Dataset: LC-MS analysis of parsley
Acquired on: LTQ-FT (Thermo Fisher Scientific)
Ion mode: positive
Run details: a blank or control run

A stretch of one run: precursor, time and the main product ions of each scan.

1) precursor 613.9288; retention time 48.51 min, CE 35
589.9321; 100
596.0714; 99
394.8939; 66
569.5084; 65
424.3144; 53
483.4359; 35
301.9941; 34
556.3120; 31
275.9106; 31
567.8250; 25
336.7872; 21
596.8972; 17

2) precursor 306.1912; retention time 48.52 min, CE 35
288.2321; 100
289.1399; 90
242.9315; 45
260.9366; 36
265.0010; 32
271.1909; 32
282.7333; 19
260.0810; 18
242.2542; 15
123.1311; 9
167.0498; 7
252.7736; 7
269.2706; 6
274.2365; 6
114.9386; 6
262.2332; 4
164.9120; 4
256.2858; 4
143.0501; 4
286.3152; 4
138.8698; 4
283.3429; 4
215.2375; 4
170.1996; 3
182.8988; 3
235.2592; 3
131.8498; 3
100.8956; 3

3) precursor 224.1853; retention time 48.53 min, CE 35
207.0872; 100
182.8950; 94
208.1805; 13
200.8662; 6

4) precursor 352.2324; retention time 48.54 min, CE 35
334.2396; 100
123.0388; 38
112.9323; 37
288.9465; 34
288.2506; 31
294.3683; 17
316.2003; 17
307.0698; 16
131.0108; 15
278.0772; 13
254.9366; 12
115.1292; 12
335.1330; 11
270.9748; 10
110.9672; 8
316.9116; 8
155.0108; 7
268.1559; 7
323.1333; 7
237.2470; 6
125.0675; 5
117.0320; 5
325.0664; 5
321.9568; 5
333.2661; 4
137.1115; 4
279.0124; 4
292.1713; 4

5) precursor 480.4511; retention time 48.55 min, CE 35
462.2541; 100
445.2409; 50
444.4156; 23
229.1255; 18
425.1455; 18
399.2365; 15
462.9397; 15
421.1136; 14
417.3409; 14
337.3141; 13
402.3119; 12
439.1270; 11
366.1645; 11
374.1936; 10
239.9849; 8
382.9409; 6

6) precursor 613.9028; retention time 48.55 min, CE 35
595.5315; 100
277.0994; 53
556.6002; 48
593.2910; 42
367.4178; 37
373.8904; 34
567.3490; 33
390.2410; 25
577.9962; 19
452.2142; 16
475.1326; 16

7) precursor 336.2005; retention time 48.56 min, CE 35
318.8295; 100
122.9779; 65
318.0734; 60
169.0700; 45
251.1636; 24
301.1669; 23
114.9115; 21
300.3039; 15
290.2623; 12
273.0701; 11
100.9378; 11
295.0101; 11
155.0877; 9
306.3758; 8
314.6768; 8
139.0810; 8
255.1457; 7
277.1902; 7
290.9747; 7
179.2274; 7
260.8821; 7
194.9734; 6
227.2599; 6
252.2434; 5
138.1282; 5
248.1319; 5
96.9529; 4
243.0584; 4

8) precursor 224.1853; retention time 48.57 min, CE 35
182.9162; 100
207.1046; 99
208.0485; 14
200.7821; 7
206.2441; 6
178.1238; 4

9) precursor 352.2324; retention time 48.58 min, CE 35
334.1776; 100
288.8448; 53
113.0323; 13
131.0345; 12
123.1281; 11
335.2060; 9
316.0764; 9
316.8841; 8
219.9011; 7
287.7003; 6
258.1354; 6
306.2240; 6
254.7542; 6
180.9644; 5
155.1116; 5
310.8370; 5
278.3294; 5
256.1912; 4
120.9969; 4
111.0779; 4
292.1864; 4
141.0368; 4
153.0069; 4
166.8509; 4
230.9245; 4
271.1338; 3
179.0228; 3
328.9371; 3

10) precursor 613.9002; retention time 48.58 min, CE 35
597.6634; 100
596.8543; 44
596.2267; 38
554.2631; 35
568.0582; 31
459.7518; 31
524.0692; 27
484.2398; 26
525.2178; 22
515.8914; 17
267.2284; 16
587.4815; 14
357.0153; 10

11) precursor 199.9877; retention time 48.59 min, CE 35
158.8200; 100

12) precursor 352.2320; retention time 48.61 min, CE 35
334.1747; 100
130.9448; 17
254.9970; 15
123.0295; 15
120.9476; 14
139.0002; 11
335.2360; 11
271.2396; 9
265.1543; 8
345.9673; 8
278.0159; 8
322.2561; 7
141.1489; 6
124.8566; 6
155.1890; 6
112.9475; 6
163.0578; 5
336.1396; 5
159.1848; 5
332.9148; 5
143.0334; 4
343.7382; 4
171.0353; 4
307.1415; 3
230.0494; 3
228.8228; 3
134.9840; 3
